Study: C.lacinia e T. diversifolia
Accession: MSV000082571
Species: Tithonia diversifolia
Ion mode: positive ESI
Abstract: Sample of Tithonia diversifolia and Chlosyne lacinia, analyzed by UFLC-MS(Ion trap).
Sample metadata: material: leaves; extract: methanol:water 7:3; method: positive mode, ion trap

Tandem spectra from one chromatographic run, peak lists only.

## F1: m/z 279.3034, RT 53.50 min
149.1137/7764
173.1374/217
201.1215/1244
205.1307/4412
219.1765/10000
233.1170/248
236.2109/304
243.2902/659
261.2055/751

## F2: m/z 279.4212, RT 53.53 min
149.1480/7241
190.0912/222
201.0920/587
205.1505/2469
219.1525/10000

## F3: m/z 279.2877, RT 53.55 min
149.1086/8457
177.0858/355
191.1500/381
201.1286/1322
204.1806/237
205.0662/3062
219.1191/10000
255.0234/285
261.2421/225

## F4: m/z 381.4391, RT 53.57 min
135.1752/1346
161.1761/969
163.1579/1880
165.1866/595
171.1426/716
173.1559/1052
175.1360/562
179.1817/1447
181.2209/2588
183.1615/774
187.2321/1392
189.0876/638
191.1668/973
197.1646/4712
199.0924/1503
201.2537/1824
205.1565/2119
215.1903/6699
225.1762/5337
229.1069/951
233.1754/2383
243.1763/10000
247.1528/1107
257.2294/732
261.1854/9888
275.2089/5088
279.1744/1570
293.1816/1650

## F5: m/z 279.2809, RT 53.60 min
149.1111/10000
167.0593/262
201.0884/2104
205.1018/3311
219.1363/6768
233.2780/219
243.1755/509
261.0941/231

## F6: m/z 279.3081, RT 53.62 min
149.1449/9800
174.1002/291
201.1235/2107
205.1121/4705
219.1100/10000
223.1806/905
237.9294/414
261.0300/595
261.2237/414

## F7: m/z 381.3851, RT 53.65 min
156.1480/360
160.9438/408
161.1332/407
165.0763/362
171.1331/1020
179.1427/2112
181.1922/3391
183.1576/452
187.2024/1660
189.2021/534
197.1649/2991
199.2045/1909
200.1877/496
201.1639/1320
205.1980/681
207.1077/573
215.1972/6860
217.1987/492
219.1292/481
225.1956/3999
233.2229/1241
243.2044/10000
257.1713/654
261.1751/9683
275.1566/3633
279.1122/1676
293.1724/1372
363.2783/1608

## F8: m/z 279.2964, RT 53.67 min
121.1169/688
149.0620/8979
167.1582/578
181.1798/291
197.1172/219
201.0853/1203
205.1097/3076
219.1452/10000
220.1487/389
223.1936/474
243.1169/511
261.2733/651

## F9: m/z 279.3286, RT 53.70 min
149.1267/8550
165.1793/262
187.2107/233
201.0868/1868
201.1820/323
205.1261/3433
215.1586/272
219.1049/10000
223.1641/493
261.2155/271

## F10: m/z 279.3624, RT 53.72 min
149.1212/10000
167.1480/217
201.1068/1071
205.1691/3130
219.1196/8633
223.1688/383
243.0312/443
261.2267/350

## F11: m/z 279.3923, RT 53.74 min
149.0993/9775
163.1792/448
191.1837/1322
201.0783/1943
205.1725/7007
219.1217/10000
220.1171/226
221.1796/488
243.1328/1119
261.1478/340

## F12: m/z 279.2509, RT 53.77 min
149.1515/8828
173.0545/307
201.1316/1705
205.1083/6074
219.1589/10000
220.1483/699
223.0525/350
261.2114/471

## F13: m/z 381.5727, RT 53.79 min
147.1616/1340
149.0809/627
157.1425/621
161.1763/2084
163.1906/1943
169.2190/1060
173.2132/2231
175.1088/648
179.1443/970
181.1884/4146
187.2203/1627
189.1521/924
197.1331/3577
199.1737/2466
201.2177/2229
205.1954/562
215.1902/6821
221.2242/676
225.1599/3108
233.1389/963
243.1700/10000
247.1734/1899
261.1772/9663
275.2346/3057
279.1844/721
293.2107/3381
349.2243/660
363.2656/1343

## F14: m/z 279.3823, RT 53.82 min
149.1129/10000
201.1288/1534
205.0766/4370
219.1188/7388
223.1169/539
233.2804/258
260.2731/225
261.1593/207

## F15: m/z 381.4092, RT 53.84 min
135.1483/504
159.1643/569
163.1192/2107
169.2087/681
171.1343/1071
173.2067/662
181.1872/2467
183.1904/1006
187.1721/1654
189.2053/591
191.1974/450
197.1451/1669
199.2044/1705
201.1776/2134
203.0840/544
205.2283/1010
215.1939/9214
221.1961/741
225.1713/2178
229.1157/452
243.1630/10000
247.2618/887
261.2089/8242
265.2420/582
275.1777/2273
279.2339/1279
293.1905/1276
363.1354/787

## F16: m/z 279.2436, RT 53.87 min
149.1042/10000
173.2022/354
193.1169/557
199.1482/522
201.0912/827
205.1621/4888
219.1592/8428
237.2102/283
243.1812/296

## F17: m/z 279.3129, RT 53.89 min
149.1007/10000
167.1295/242
201.1269/776
204.7623/605
205.1325/3877
207.1482/361
219.1051/7886
261.1895/1040

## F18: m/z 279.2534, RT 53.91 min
149.1049/8188
187.1606/315
201.0839/677
205.0951/3435
219.1216/10000
223.1794/508
261.0935/327
261.2849/251

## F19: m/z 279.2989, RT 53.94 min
149.1351/10000
201.0747/715
205.1477/6943
214.9674/252
219.1316/9189
223.1699/659

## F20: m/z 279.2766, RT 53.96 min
149.1099/5703
171.0230/202
201.1419/1132
205.1468/3271
219.0992/10000
223.0677/484
261.2040/344

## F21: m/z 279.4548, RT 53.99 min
149.1101/8457
167.0543/363
173.1480/388
191.1492/622
201.1066/976
205.1437/3516
215.0233/257
219.1627/10000
233.1795/269
261.1904/297

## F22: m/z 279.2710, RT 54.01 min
149.0840/10000
166.9919/218
173.2107/302
191.1282/266
200.9814/950
204.7943/1143
205.1651/4849
216.1790/298
219.1382/7461
219.9298/321
223.0792/651
261.1867/283

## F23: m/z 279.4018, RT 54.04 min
149.1010/9585
191.1204/257
201.1583/2654
202.0542/275
205.1350/4873
217.2419/321
219.1485/10000
223.1416/317
261.2122/349

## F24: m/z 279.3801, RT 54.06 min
149.1066/10000
187.1795/210
191.1650/800
201.1162/2087
205.1298/6211
219.1189/7241
223.1533/912
261.1618/517

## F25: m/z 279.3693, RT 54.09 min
149.1148/6079
201.1299/1377
205.1527/3508
215.2315/248
219.1004/10000
223.2536/237
261.1075/229

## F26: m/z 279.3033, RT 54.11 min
149.0905/10000
172.0859/264
175.1481/379
201.1340/1182
205.1773/3657
215.2110/277
219.0700/9146
223.1814/1230
225.1483/660
251.2106/369

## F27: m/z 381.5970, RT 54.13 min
149.1475/631
156.1665/416
159.1560/532
163.1390/711
165.1862/496
167.1295/480
169.1674/690
181.1839/1726
182.1481/499
184.1793/620
187.1601/551
191.1359/614
197.1560/2162
199.1913/2134
201.2526/1898
205.2247/912
215.1797/4839
225.1483/5073
233.2114/614
243.1946/10000
244.2649/1086
257.2075/627
261.1805/6621
262.0737/889
275.2068/3147
279.1236/610
293.1755/1639
363.1261/403

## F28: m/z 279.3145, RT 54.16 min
141.0855/367
149.1178/10000
191.0467/952
201.1002/1533
202.2422/317
205.0024/987
205.2332/959
209.0858/409
215.2105/376
219.1097/7588
223.0867/371
233.1489/371
243.0883/421
247.1169/373
261.1861/524

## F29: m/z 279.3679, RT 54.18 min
149.1042/10000
191.2108/334
201.0714/1379
201.2550/252
205.1297/3560
215.2034/470
219.1393/7231
223.1245/784
263.2106/676

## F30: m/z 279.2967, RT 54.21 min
149.1141/10000
153.1483/246
168.1169/328
201.1224/1414
205.1266/4978
219.1287/8687
223.0474/474
225.2420/244
238.0251/385
243.1170/637
256.1794/466
261.2070/591

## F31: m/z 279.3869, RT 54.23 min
149.1135/4922
191.1515/536
201.0911/1032
205.1810/3000
219.1425/10000
223.2060/392
243.1170/270
261.1329/303

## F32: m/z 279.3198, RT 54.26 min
149.1429/10000
201.1570/1431
205.0594/2844
205.2368/551
219.1622/6738
223.2023/331
243.2079/720
260.3044/375
261.2255/320

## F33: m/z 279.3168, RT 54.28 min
149.1082/10000
167.1793/260
175.0854/337
187.0602/379
201.0894/1467
202.0854/253
205.1209/4961
219.0990/5498

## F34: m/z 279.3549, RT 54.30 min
122.1171/283
149.1285/10000
187.2110/523
190.8672/208
191.1564/234
201.0634/1278
205.1345/7798
215.2421/363
219.1492/7036
223.1540/785
243.1168/388
256.1795/537

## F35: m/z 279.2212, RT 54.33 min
149.1192/10000
151.1792/385
164.2108/285
165.1794/212
167.1171/363
172.9610/515
187.1581/858
199.1170/436
201.1202/2131
202.1474/215
205.1161/3845
215.2414/246
219.1323/9380
261.0422/401
261.2212/298

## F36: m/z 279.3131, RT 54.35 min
149.1172/8462
163.1794/339
201.0794/828
205.1356/3123
219.1253/10000
223.1329/1305
243.1172/397

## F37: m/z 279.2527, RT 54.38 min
149.1222/10000
167.0862/249
201.1599/752
205.1200/5205
219.1019/8286
223.1676/224
243.1282/440
255.7104/220
255.9979/210
259.7234/224

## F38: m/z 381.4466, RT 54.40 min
121.1504/661
149.1065/751
157.1626/553
169.1711/1798
171.1911/963
173.1404/1499
179.1418/1877
181.1865/2056
183.1071/429
187.1688/1830
189.1902/463
197.1716/1864
199.2062/1439
201.1929/1946
205.2341/950
215.1641/6069
217.1531/1125
219.1617/995
225.2021/3816
229.2177/995
233.2404/612
243.1715/10000
247.2447/656
261.1856/6963
275.1879/3179
279.1701/792
293.1599/731
363.3186/1266

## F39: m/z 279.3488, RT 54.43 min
149.1391/8252
191.1170/428
201.0521/645
205.1670/4502
215.1764/463
219.1155/10000
223.1793/207
243.1481/527

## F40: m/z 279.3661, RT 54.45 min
149.1116/9302
177.1794/505
191.1158/539
201.0642/3110
205.1496/3176
217.0544/531
219.1103/10000
223.1079/442
243.0859/330

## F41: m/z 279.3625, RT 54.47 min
149.1219/8618
167.1532/878
199.1482/473
201.1043/1907
204.7912/1282
205.1444/6968
219.1369/10000
223.2097/1332
235.1804/529
256.2745/373
261.1646/731

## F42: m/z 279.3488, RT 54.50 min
149.1170/8335
167.0946/240
191.1479/234
201.0846/2216
205.1106/3203
219.1227/10000
251.2980/556
261.1934/558

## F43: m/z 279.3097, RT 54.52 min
149.0849/6592
167.1795/818
169.1172/251
201.1681/1656
205.1705/3987
215.2108/551
219.1344/10000
233.1482/248
237.2416/280
242.9613/373
250.9920/477
261.1798/232

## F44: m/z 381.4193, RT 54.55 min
143.1831/580
145.1675/621
161.1324/1833
163.1833/641
165.1769/826
169.1737/1230
173.1914/895
179.2210/1483
181.1511/1926
183.1680/649
187.1583/3040
193.1614/742
197.1643/3245
199.2008/2249
201.2210/1554
205.1113/895
215.1897/6128
217.1746/546
225.1611/2329
233.1569/1274
243.1645/10000
247.1690/743
257.1883/773
261.2160/7598
275.2322/2566
279.1690/2410
293.2900/1835
363.2036/551

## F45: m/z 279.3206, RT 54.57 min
149.1280/10000
167.0640/329
186.9919/280
191.1394/464
201.1142/1588
205.1002/4749
215.1169/244
218.8044/471
219.1401/8931
243.2108/282
261.2463/617

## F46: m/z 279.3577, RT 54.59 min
149.1052/9170
201.0806/2162
205.1702/4463
206.9924/561
219.1584/10000
263.2115/311

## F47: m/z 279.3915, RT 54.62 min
149.1494/10000
201.1059/1233
202.2417/234
205.1597/3333
219.1263/6401
223.1556/363
251.0857/223
260.9609/234
261.2184/220

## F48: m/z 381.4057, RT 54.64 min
149.1719/674
157.1392/707
161.2097/1114
163.1417/939
165.1322/531
169.1687/2080
171.1603/1224
173.1471/2096
179.1138/933
181.1684/2603
183.1502/1046
187.2348/774
197.1448/4460
199.1820/2441
200.2265/509
201.1980/3301
205.1993/707
215.1876/7974
225.1838/3640
229.1412/726
243.1601/9678
247.2365/1094
261.2012/10000
265.2229/415
275.2080/2686
279.1528/991
293.2103/1110
331.2658/457

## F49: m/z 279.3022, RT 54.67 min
149.1226/10000
159.1163/257
167.0540/630
201.1592/1998
204.1837/576
205.1695/9380
215.0856/404
219.0878/8633
220.2419/530
236.9610/247

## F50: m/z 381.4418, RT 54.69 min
147.0835/588
149.1815/884
159.1468/743
161.1169/738
163.0993/1277
169.1825/2081
173.1742/673
179.1787/1545
181.1921/3860
187.2166/2622
193.2235/511
197.1673/2737
199.1974/1597
201.1299/1638
203.1858/743
215.1976/10000
217.1893/604
221.1500/980
225.1687/3452
233.2182/890
243.1813/8599
247.2712/644
253.2733/506
261.1827/7686
275.1745/1901
278.9622/631
279.1927/1477
293.1874/1252

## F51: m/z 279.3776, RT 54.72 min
149.1243/10000
201.1104/1085
204.9557/1221
205.2020/2576
219.1398/7207
221.1172/310
238.2733/211
243.3041/253
261.2053/262
